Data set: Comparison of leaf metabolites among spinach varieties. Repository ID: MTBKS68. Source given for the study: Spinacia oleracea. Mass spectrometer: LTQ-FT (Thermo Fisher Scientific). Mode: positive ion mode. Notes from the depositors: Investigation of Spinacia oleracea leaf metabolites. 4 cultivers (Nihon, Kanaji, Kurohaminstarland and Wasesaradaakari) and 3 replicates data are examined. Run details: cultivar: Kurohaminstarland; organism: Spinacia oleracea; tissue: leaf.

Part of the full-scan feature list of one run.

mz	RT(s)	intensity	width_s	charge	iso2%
692.677	1804	1.0e4	18	-	-
609.299	1804	7.3e3	95	-	-
969.495	1804	6.9e3	31	-	-
266.232	1806	3.1e4	11	1	-
811.381	1806	9.5e3	109	-	-
807.754	1806	5.1e3	26	3	-
1012.967	1811	2.3e4	53	-	-
142.097	1811	2.1e4	15	-	-
249.206	1811	1.5e4	39	-	-
844.308	1813	2.9e4	57	3	-
1013.369	1813	1.6e4	22	-	-
969.947	1815	2.7e4	20	-	-
1163.565	1815	1.9e4	8	-	-
1013.568	1815	1.7e4	32	-	-
1013.494	1815	1.6e4	9	-	-
612.758	1815	1.5e4	10	-	-
844.140	1817	3.0e4	26	3	-
843.972	1817	9.5e3	16	-	-
188.019	1817	9.1e3	66	-	-
810.449	1817	6.6e3	32	-	-
1013.167	1819	2.4e4	41	-	-
1012.767	1819	2.3e4	24	-	-
699.155	1819	2.2e4	9	-	-
760.575	1819	9.9e3	19	-	-
207.159	1819	6.5e3	13	-	-
818.913	1819	6.4e3	15	-	-
610.266	1819	5.5e3	62	-	-
844.809	1821	2.1e4	39	-	-
553.260	1821	8.9e3	37	-	-
189.018	1824	6.3e3	62	-	-
955.452	1826	3.8e4	21	1	-
972.427	1826	9.9e3	22	1	-
143.118	1826	8.1e3	17	-	-
377.041	1828	4.3e4	36	-	-
376.042	1828	1.9e4	62	-	-
972.456	1828	1.2e4	16	-	-
793.365	1828	1.0e4	25	-	-
359.076	1828	4.6e3	12	-	-
541.280	1829	2.5e4	85	-	-
142.097	1829	2.4e4	21	-	-
1495.690	1829	1.2e4	92	-	-
517.716	1831	3.1e4	23	2	-
1103.700	1831	8.0e3	38	-	-
551.351	1831	7.9e3	32	-	-
1044.762	1833	1.2e4	21	-	-
793.383	1833	1.1e4	11	-	-
143.118	1833	5.9e3	23	-	-
405.208	1833	4.6e3	12	-	-
379.029	1833	3.7e3	21	-	-
198.185	1835	7.8e3	31	-	-
280.248	1835	7.6e3	16	-	-
142.098	1838	2.1e4	7	-	-
1045.162	1842	1.5e4	46	-	-
1120.726	1846	1.0e4	85	-	-
1044.961	1849	2.0e4	25	-	-
378.026	1849	1.8e4	431	-	-
415.448	1849	1.0e4	27	-	-
142.097	1851	2.3e4	7	-	-
1045.563	1851	1.2e4	38	-	-
188.020	1851	9.8e3	32	-	-
394.317	1851	8.3e3	23	-	-
249.206	1853	1.6e4	86	-	-
142.097	1857	2.3e4	11	-	-
609.262	1857	1.4e4	179	-	-
811.918	1859	2.6e4	387	-	-
236.184	1862	3.4e4	16	-	-
235.177	1862	1.8e4	62	-	-
810.433	1862	1.2e4	15	-	-
304.641	1864	1.0e4	153	-	-
539.628	1864	8.0e3	28	-	-
380.037	1865	5.7e3	38	-	-
609.260	1867	1.6e4	105	-	-
810.399	1869	1.7e4	22	-	-
609.299	1871	5.1e3	22	-	-
818.412	1873	7.8e3	21	-	-
394.321	1875	9.5e3	21	-	-
143.118	1875	5.6e3	12	-	-
649.393	1877	2.7e4	10	-	-
382.029	1877	1.1e4	163	-	-
235.165	1877	1.1e4	49	-	-
142.097	1879	2.3e4	51	-	-
376.029	1881	2.1e4	325	-	-
188.019	1881	8.9e3	16	-	-
380.036	1881	4.6e3	16	-	-
415.197	1885	8.4e3	10	-	-
266.232	1887	3.1e4	28	-	-
570.324	1887	7.4e3	21	-	-
759.539	1887	3.8e3	12	-	-
377.041	1889	4.1e4	33	-	-
379.038	1889	3.5e4	27	-	-
812.419	1889	7.1e3	30	-	-
382.028	1891	7.6e3	10	-	-
143.117	1891	5.7e3	20	-	-
304.636	1893	4.7e3	31	-	-
611.213	1893	3.8e3	16	-	-
713.170	1895	2.2e4	8	-	-
381.035	1895	1.2e4	44	-	-
726.358	1895	5.8e3	18	-	-
415.197	1896	1.0e4	28	-	-
810.933	1896	5.9e3	28	-	-
540.935	1896	5.3e3	14	-	-
541.280	1898	1.8e4	24	-	-
380.023	1900	6.9e3	10	-	-
610.268	1900	5.3e3	20	-	-
449.266	1902	1.8e4	47	-	-
304.640	1902	8.8e3	18	-	-
189.017	1902	7.1e3	28	-	-
143.118	1904	5.6e3	22	-	-
378.042	1904	4.6e3	94	-	-
394.320	1906	9.3e3	14	-	-
570.324	1906	6.7e3	32	-	-
324.206	1906	5.6e3	22	-	-
1140.652	1908	7.8e3	14	-	-
758.586	1908	4.8e3	34	-	-
249.206	1910	1.3e4	26	-	-
224.185	1910	1.2e4	78	-	-
553.260	1912	1.3e4	40	3	-
142.097	1914	2.3e4	12	-	-
541.280	1916	1.6e4	30	-	-
1495.679	1916	1.1e4	16	-	-
236.180	1916	4.3e3	24	-	-
266.232	1918	2.8e4	14	-	-
188.019	1918	1.0e4	34	-	-
280.248	1918	8.4e3	107	-	-
394.326	1918	8.0e3	12	-	-
609.299	1918	6.9e3	86	-	-
379.038	1920	2.7e4	43	-	-
304.641	1920	1.0e4	55	-	-
811.437	1920	4.2e3	16	-	-
1240.937	1924	1.0e4	14	-	-
812.413	1924	9.3e3	16	-	-
992.929	1924	9.3e3	24	-	-
235.183	1924	5.1e3	54	-	-
993.331	1926	1.0e4	25	-	-
198.185	1926	7.8e3	96	-	-
266.232	1928	2.9e4	17	-	-
249.206	1928	1.5e4	10	-	-
993.555	1930	3.2e4	29	-	-
382.029	1930	1.1e4	59	-	-
758.585	1930	6.3e3	15	-	-
377.032	1930	3.7e3	20	-	-
470.356	1932	1.4e4	113	-	-
188.020	1932	8.6e3	17	-	-
142.097	1934	2.5e4	23	-	-
1241.192	1934	1.4e4	17	-	-
993.101	1934	8.4e3	39	-	-
540.621	1936	5.1e3	19	-	-
236.184	1938	2.8e4	13	-	-
992.901	1938	6.7e3	48	-	-
540.934	1938	6.6e3	25	-	-
811.435	1938	4.7e3	13	-	-
541.281	1939	2.0e4	27	-	-
376.045	1939	6.1e3	35	-	-
992.552	1943	1.8e4	52	-	-
249.206	1945	1.3e4	40	-	-
266.232	1947	3.2e4	25	-	-
379.038	1947	2.4e4	19	-	-
439.356	1951	3.9e4	12	-	-
236.184	1951	2.9e4	20	-	-
316.284	1951	2.1e4	6	-	-
633.398	1951	1.9e4	8	-	-
761.410	1953	1.2e4	12	-	-
188.019	1953	9.6e3	24	-	-
610.265	1953	4.6e3	16	-	-
1495.691	1955	1.1e4	106	-	-
189.018	1955	6.9e3	43	-	-
143.118	1955	6.9e3	31	-	-
378.031	1957	2.4e4	123	-	-
142.097	1957	2.3e4	28	-	-
667.128	1957	1.2e4	8	-	-
394.315	1957	1.0e4	14	-	-
553.595	1959	6.3e3	12	-	-
609.264	1961	1.4e4	20	-	-
551.351	1961	7.4e3	16	-	-
379.038	1963	3.0e4	14	-	-
381.035	1963	1.2e4	46	-	-
541.615	1965	8.5e3	18	-	-
818.913	1965	5.6e3	16	-	-
266.232	1967	2.8e4	8	-	-
1103.699	1967	7.2e3	10	-	-
1132.735	1969	7.0e3	25	-	-
415.448	1969	7.0e3	19	-	-
810.399	1971	2.1e4	17	-	-
415.197	1975	1.3e4	45	-	-
304.645	1975	4.4e3	13	-	-
377.041	1976	3.7e4	7	1	71
681.143	1978	2.7e4	11	1	-
224.185	1978	1.1e4	29	-	-
1140.652	1978	1.1e4	19	-	-
394.334	1978	7.1e3	19	-	-
236.184	1980	3.7e4	17	-	-
697.139	1980	2.5e4	11	1	-
142.097	1980	2.0e4	45	-	-
249.206	1980	1.3e4	43	-	-
818.410	1980	8.7e3	11	-	-
609.299	1980	5.7e3	24	-	-
381.035	1982	1.1e4	8	-	-
188.019	1984	9.8e3	28	-	-
810.899	1986	1.3e4	49	-	-
266.232	1988	2.7e4	9	-	-
541.616	1992	7.7e3	15	-	-
810.399	1995	1.9e4	44	-	-
379.285	1995	5.2e3	45	-	-
469.353	1997	4.1e4	163	-	-
266.232	1997	3.4e4	7	-	-
651.133	1997	2.5e4	9	-	-
856.524	1997	8.3e3	26	-	-
732.553	1997	6.3e3	26	-	-
376.045	1997	4.5e3	11	-	-
609.264	1999	1.3e4	43	-	-
810.933	1999	7.6e3	18	-	-
540.934	1999	5.3e3	33	-	-
711.127	2002	1.2e4	9	1	-
143.118	2004	6.2e3	35	-	-
1004.071	2008	1.7e4	32	-	-
224.185	2008	9.4e3	21	-	-
382.029	2010	1.1e4	43	-	-
1003.818	2010	8.4e3	8	-	-
379.038	2014	2.6e4	33	-	-
610.264	2014	6.1e3	17	-	-
236.184	2016	3.6e4	37	-	-
759.556	2016	6.8e3	48	-	-
380.023	2016	6.8e3	77	-	-
740.494	2016	4.2e3	8	-	-
812.418	2017	1.1e4	53	-	-
469.361	2017	3.1e3	15	-	-
188.019	2019	8.2e3	28	-	-
377.045	2019	4.0e3	22	-	-
839.368	2021	9.4e3	13	-	-
266.228	2021	3.2e3	17	-	-
142.097	2023	2.0e4	13	-	-
856.395	2023	8.3e3	15	-	-
405.208	2023	7.0e3	149	-	-
811.438	2023	5.3e3	18	-	-
540.623	2023	4.5e3	15	-	-
236.184	2025	3.7e4	60	-	-
1119.723	2025	3.0e4	250	-	-
1004.321	2025	2.1e4	42	-	-
376.042	2025	1.7e4	90	-	-
235.165	2025	1.1e4	31	-	-
553.594	2025	6.9e3	32	-	-
608.267	2025	5.8e3	18	-	-
758.599	2025	4.5e3	13	-	-
266.232	2027	3.2e4	64	-	-
612.207	2027	1.9e4	9	-	-
381.035	2028	1.6e4	92	-	-
224.185	2028	9.9e3	11	-	-
715.554	2028	7.2e3	18	-	-
280.248	2030	7.0e3	32	-	-
143.118	2030	5.5e3	34	-	-
469.353	2032	4.0e4	22	-	-
609.260	2032	1.6e4	51	-	-
839.497	2032	8.4e3	18	-	-
812.442	2034	1.2e4	11	-	-
188.019	2034	9.1e3	17	-	-
142.097	2036	1.9e4	13	-	-
1004.822	2038	1.4e4	19	-	-
825.389	2038	1.3e4	21	-	-
198.185	2038	6.2e3	10	-	-
759.590	2038	4.6e3	13	-	-
380.044	2038	3.7e3	21	-	-
142.097	2040	2.0e4	11	-	-
377.041	2042	4.1e4	41	-	-
189.018	2042	6.9e3	34	-	-
758.598	2042	4.6e3	11	-	-
379.032	2042	4.0e3	17	-	-
781.436	2044	2.1e4	8	-	-
1004.572	2044	2.1e4	58	-	-
224.185	2044	1.1e4	19	-	-
304.637	2044	5.8e3	17	-	-
469.353	2045	4.3e4	17	-	-
143.117	2047	3.5e3	15	-	-
142.097	2049	2.1e4	8	-	-
378.042	2051	6.0e3	110	-	-
810.378	2053	1.9e4	748	-	-
758.552	2053	1.2e4	21	-	-
1139.649	2053	9.6e3	130	-	-
599.408	2053	8.8e3	30	-	-
541.281	2055	2.4e4	57	-	-
818.410	2055	6.9e3	13	-	-
810.446	2057	4.6e3	32	-	-
405.208	2057	4.4e3	23	-	-
377.041	2059	4.0e4	21	-	-
188.019	2059	9.7e3	9	-	-
732.552	2059	9.1e3	23	-	-
394.322	2061	7.1e3	21	-	-
780.552	2061	6.3e3	23	-	-
711.154	2063	1.8e4	10	-	-
188.020	2063	6.8e3	21	-	-
142.097	2064	2.4e4	25	-	-
1495.684	2064	1.2e4	30	-	-
758.501	2066	4.3e3	32	-	-
224.185	2068	1.0e4	17	-	-
143.118	2070	5.2e3	25	-	-
810.879	2072	1.6e4	658	-	-
249.206	2072	1.4e4	81	-	-
553.260	2072	7.7e3	13	-	-
541.613	2072	5.8e3	17	-	-
1276.667	2074	1.3e4	11	2	-
377.041	2076	3.8e4	13	-	-
236.184	2078	2.7e4	9	-	-
681.144	2078	1.8e4	11	-	-
1276.917	2078	1.5e4	15	2	-
415.197	2078	8.1e3	17	-	-
540.599	2080	6.5e3	66	-	-
198.185	2080	4.4e3	11	-	-
235.165	2081	1.2e4	11	-	-
1118.655	2081	6.3e3	19	-	-
377.041	2083	3.8e4	8	-	-
189.018	2083	6.1e3	66	-	-
760.543	2083	4.0e3	36	-	-
142.097	2085	1.9e4	17	-	-
613.210	2085	5.7e3	11	-	-
236.184	2087	3.6e4	36	-	-
714.550	2087	1.6e4	218	-	-
810.448	2087	7.9e3	26	-	-
394.318	2087	7.4e3	13	-	-
376.042	2089	1.6e4	23	-	-
188.019	2089	8.1e3	11	-	-
198.185	2091	5.8e3	13	-	-
142.097	2093	1.8e4	23	-	-
239.211	2093	3.9e3	15	-	-
553.261	2095	1.3e4	7	-	-
541.616	2095	8.0e3	13	-	-
810.933	2095	7.9e3	13	2	-
1133.739	2095	7.2e3	38	-	-
610.264	2095	6.7e3	42	-	-
394.325	2095	6.6e3	23	-	-
405.208	2095	6.4e3	30	-	-
377.036	2095	6.0e3	19	-	-
266.232	2097	3.6e4	47	-	-
142.097	2097	1.5e4	8	-	-
224.185	2097	1.3e4	22	-	-
611.213	2097	6.2e3	26	-	-
609.262	2100	1.6e4	74	-	-
1132.735	2100	1.4e4	26	-	-
249.206	2100	1.3e4	28	-	-
1103.698	2100	1.0e4	11	-	-
235.165	2102	1.0e4	17	-	-
818.912	2102	7.4e3	13	-	-
379.277	2102	5.7e3	58	-	-
267.236	2102	5.6e3	21	-	-
470.356	2106	2.2e4	126	-	-
932.628	2106	7.6e3	32	-	-
610.210	2110	1.2e4	69	-	-
553.595	2110	9.1e3	43	-	-
617.419	2112	3.6e4	13	1	-
614.205	2112	5.8e3	28	-	-
304.643	2112	3.1e3	17	-	-
378.043	2115	4.2e3	15	-	-
391.284	2117	7.1e3	43	-	-
266.232	2119	2.6e4	9	-	-
142.097	2119	2.1e4	32	-	-
810.934	2119	8.6e3	19	-	-
551.350	2119	7.4e3	35	-	-
609.262	2121	1.6e4	79	-	-
379.038	2123	2.8e4	49	-	-
382.029	2123	1.1e4	66	-	-
715.553	2123	7.0e3	47	-	-
609.299	2123	6.8e3	47	-	-
376.042	2125	1.9e4	34	-	-
379.787	2125	6.9e3	24	-	-
810.447	2125	4.9e3	26	-	-
1118.666	2125	4.8e3	19	-	-
188.019	2128	8.0e3	34	-	-
914.510	2130	2.9e4	9	-	-
236.183	2132	3.3e4	7	-	-
266.232	2134	3.1e4	17	-	-
142.097	2134	2.0e4	6	-	-
1120.727	2134	1.3e4	32	-	-
812.418	2134	8.8e3	13	-	-
540.599	2138	5.6e3	49	-	-
394.318	2139	8.3e3	9	-	-
826.421	2141	4.0e4	17	1	-
840.400	2143	2.2e4	17	1	-
726.359	2143	1.1e4	55	-	-
235.165	2143	9.4e3	17	-	-
826.382	2143	8.3e3	11	-	-
823.373	2145	3.4e4	21	1	-
249.206	2145	1.6e4	9	-	-
932.629	2145	7.2e3	26	-	-
715.555	2147	7.0e3	15	-	-
347.076	2147	5.0e3	21	-	-
613.210	2147	4.5e3	9	-	-
610.264	2149	4.8e3	43	-	-
266.232	2151	4.0e4	11	-	-
236.184	2151	3.8e4	39	-	-
280.248	2151	1.2e4	34	-	-
810.899	2151	1.1e4	10	-	-
761.578	2151	8.1e3	90	-	-
809.357	2151	6.6e3	25	-	-
617.419	2153	4.2e4	12	1	-
1455.749	2153	1.6e4	13	1	-
224.185	2153	8.9e3	15	-	-
1092.816	2155	4.3e4	13	-	-
1091.813	2155	3.1e4	12	-	-
1456.418	2155	2.1e4	8	-	-
142.097	2155	2.1e4	23	-	-
1456.076	2155	1.6e4	13	-	-
1495.687	2155	1.2e4	78	-	-
